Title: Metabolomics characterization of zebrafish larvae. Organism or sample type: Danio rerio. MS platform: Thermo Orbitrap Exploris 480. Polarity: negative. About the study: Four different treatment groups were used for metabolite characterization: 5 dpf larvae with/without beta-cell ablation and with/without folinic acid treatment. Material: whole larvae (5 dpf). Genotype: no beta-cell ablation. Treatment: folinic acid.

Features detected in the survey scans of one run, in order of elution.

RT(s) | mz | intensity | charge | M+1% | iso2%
435 | 135.042 | 8.9e4 | - | - | -
435 | 515.638 | 8.4e4 | - | - | -
435 | 187.109 | 7.9e4 | - | - | -
435 | 233.030 | 7.8e4 | - | - | -
436 | 413.043 | 4.5e5 | - | - | -
436 | 174.005 | 3.2e5 | - | - | -
436 | 517.013 | 2.5e5 | - | - | -
436 | 233.963 | 2.3e5 | - | - | -
436 | 451.220 | 1.8e5 | - | - | -
436 | 263.071 | 1.7e5 | - | - | -
436 | 168.991 | 1.7e5 | - | - | -
436 | 295.094 | 1.6e5 | - | - | -
436 | 235.959 | 1.1e5 | - | - | -
436 | 243.099 | 1.1e5 | - | - | -
436 | 262.057 | 9.9e4 | - | - | -
436 | 336.058 | 9.2e4 | - | - | -
436 | 332.146 | 8.2e4 | - | - | -
436 | 392.023 | 7.2e4 | - | - | -
437 | 613.140 | 5.7e5 | - | - | -
437 | 507.061 | 4.2e5 | - | - | -
437 | 479.084 | 3.8e5 | - | - | -
437 | 259.076 | 3.7e5 | - | - | -
437 | 285.945 | 3.6e5 | - | - | -
437 | 377.166 | 3.4e5 | - | - | -
437 | 373.173 | 2.2e5 | - | - | -
437 | 341.989 | 1.4e5 | - | - | -
437 | 118.016 | 7.3e4 | - | - | -
438 | 491.106 | 5.2e5 | - | - | -
438 | 96.960 | 5.1e5 | - | - | -
438 | 154.975 | 4.5e5 | - | - | -
438 | 297.086 | 4.5e5 | - | - | -
438 | 140.987 | 4.4e5 | - | - | -
438 | 325.068 | 3.5e5 | - | - | -
438 | 352.064 | 2.9e5 | - | - | -
438 | 440.080 | 2.1e5 | - | - | -
438 | 244.130 | 2.0e5 | - | - | -
438 | 357.994 | 1.9e5 | - | - | -
438 | 358.988 | 1.7e5 | - | - | -
438 | 168.982 | 1.6e5 | - | - | -
438 | 289.124 | 1.6e5 | - | - | -
438 | 301.144 | 1.4e5 | - | - | -
438 | 163.025 | 1.3e5 | - | - | -
438 | 176.942 | 1.2e5 | - | - | -
438 | 402.020 | 1.2e5 | - | - | -
438 | 425.046 | 1.1e5 | - | - | -
438 | 322.045 | 1.1e5 | - | - | -
438 | 376.163 | 1.0e5 | - | - | -
438 | 283.264 | 7.9e4 | - | - | -
438 | 481.014 | 3.3e5 | - | - | -
438 | 358.084 | 3.2e5 | - | - | -
438 | 323.029 | 2.9e5 | - | - | -
438 | 268.974 | 2.0e5 | - | - | -
438 | 360.058 | 1.3e5 | - | - | -
438 | 114.933 | 1.2e5 | - | - | -
438 | 119.017 | 7.3e4 | - | - | -
439 | 416.075 | 6.0e5 | - | - | -
439 | 404.054 | 5.3e5 | - | - | -
439 | 367.955 | 5.0e5 | - | - | -
439 | 432.030 | 4.9e5 | - | - | -
439 | 193.035 | 4.2e5 | - | - | -
439 | 491.055 | 3.8e5 | - | - | -
439 | 285.069 | 3.5e5 | - | - | -
439 | 133.046 | 3.2e5 | - | - | -
439 | 332.006 | 3.0e5 | - | - | -
439 | 316.091 | 2.9e5 | - | - | -
439 | 324.094 | 2.8e5 | - | - | -
439 | 267.962 | 2.6e5 | - | - | -
439 | 517.112 | 2.5e5 | - | - | -
439 | 186.992 | 2.4e5 | - | - | -
439 | 529.134 | 2.2e5 | - | - | -
439 | 347.040 | 2.1e5 | - | - | -
439 | 490.095 | 2.1e5 | - | - | -
439 | 209.030 | 1.5e5 | - | - | -
439 | 79.776 | 1.1e5 | - | - | -
439 | 106.063 | 8.7e4 | - | - | -
439 | 138.980 | 7.9e4 | - | - | -
439 | 336.632 | 7.4e4 | - | - | -
440 | 154.064 | 4.1e5 | - | - | -
440 | 147.043 | 3.9e5 | - | - | -
440 | 628.114 | 3.7e5 | - | - | -
440 | 326.989 | 3.5e5 | - | - | -
440 | 238.964 | 2.5e5 | - | - | -
440 | 515.055 | 2.5e5 | - | - | -
440 | 382.140 | 2.2e5 | - | - | -
440 | 267.953 | 2.1e5 | - | - | -
440 | 320.093 | 1.8e5 | - | - | -
440 | 252.041 | 1.6e5 | - | - | -
440 | 167.066 | 4.0e5 | - | - | -
440 | 336.131 | 3.7e5 | - | - | -
440 | 71.014 | 2.5e5 | - | - | -
440 | 338.143 | 1.9e5 | - | - | -
440 | 415.072 | 1.6e5 | - | - | -
440 | 178.973 | 1.1e5 | - | - | -
441 | 120.981 | 4.9e5 | - | - | -
441 | 119.035 | 4.6e5 | - | - | -
441 | 289.995 | 4.3e5 | - | - | -
441 | 74.024 | 4.1e5 | - | - | -
441 | 105.038 | 3.7e5 | - | - | -
441 | 632.100 | 3.5e5 | - | - | -
441 | 123.048 | 3.5e5 | - | - | -
